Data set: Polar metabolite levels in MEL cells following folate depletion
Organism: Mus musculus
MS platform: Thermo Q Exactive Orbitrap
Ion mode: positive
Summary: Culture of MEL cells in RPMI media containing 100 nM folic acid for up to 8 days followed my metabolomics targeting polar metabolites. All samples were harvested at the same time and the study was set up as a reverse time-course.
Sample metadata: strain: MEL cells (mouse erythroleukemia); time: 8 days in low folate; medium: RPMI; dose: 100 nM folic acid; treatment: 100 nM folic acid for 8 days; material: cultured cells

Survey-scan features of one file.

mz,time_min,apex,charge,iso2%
308.206,2.20,1.7e5,-,-
490.285,2.20,1.6e5,-,-
260.185,2.20,1.6e5,-,-
279.149,2.20,1.5e5,-,-
320.206,2.20,1.5e5,-,-
334.222,2.20,1.5e5,-,-
288.157,2.20,1.5e5,-,-
464.285,2.20,1.5e5,-,-
288.180,2.20,1.4e5,-,-
310.202,2.20,1.4e5,-,-
270.154,2.20,1.3e5,-,-
303.227,2.20,1.3e5,-,-
276.180,2.20,1.1e5,-,-
430.264,2.20,1.1e5,-,-
293.152,2.20,1.1e5,-,-
268.212,2.20,1.0e5,-,-
257.150,2.20,1.0e5,-,-
254.196,2.20,9.2e4,-,-
270.191,2.20,8.6e4,-,-
310.222,2.20,8.5e4,-,-
282.217,2.20,8.3e4,-,-
282.172,2.20,8.2e4,-,-
336.238,2.20,7.7e4,-,-
287.232,2.20,4.7e5,-,-
261.217,2.20,3.5e5,-,-
402.233,2.20,3.2e5,-,-
490.258,2.20,2.9e5,-,-
488.242,2.20,2.4e5,-,-
262.165,2.20,1.9e5,-,-
274.164,2.20,1.8e5,-,-
476.242,2.20,1.6e5,-,-
374.171,2.20,1.5e5,-,-
419.228,2.20,1.2e5,-,-
425.275,2.20,5.8e4,-,-
165.113,2.22,4.1e5,-,-
361.365,2.22,2.9e5,-,-
129.102,2.22,2.3e5,-,-
263.138,2.22,2.0e5,-,-
296.170,2.22,1.8e5,-,-
361.244,2.22,1.7e5,-,-
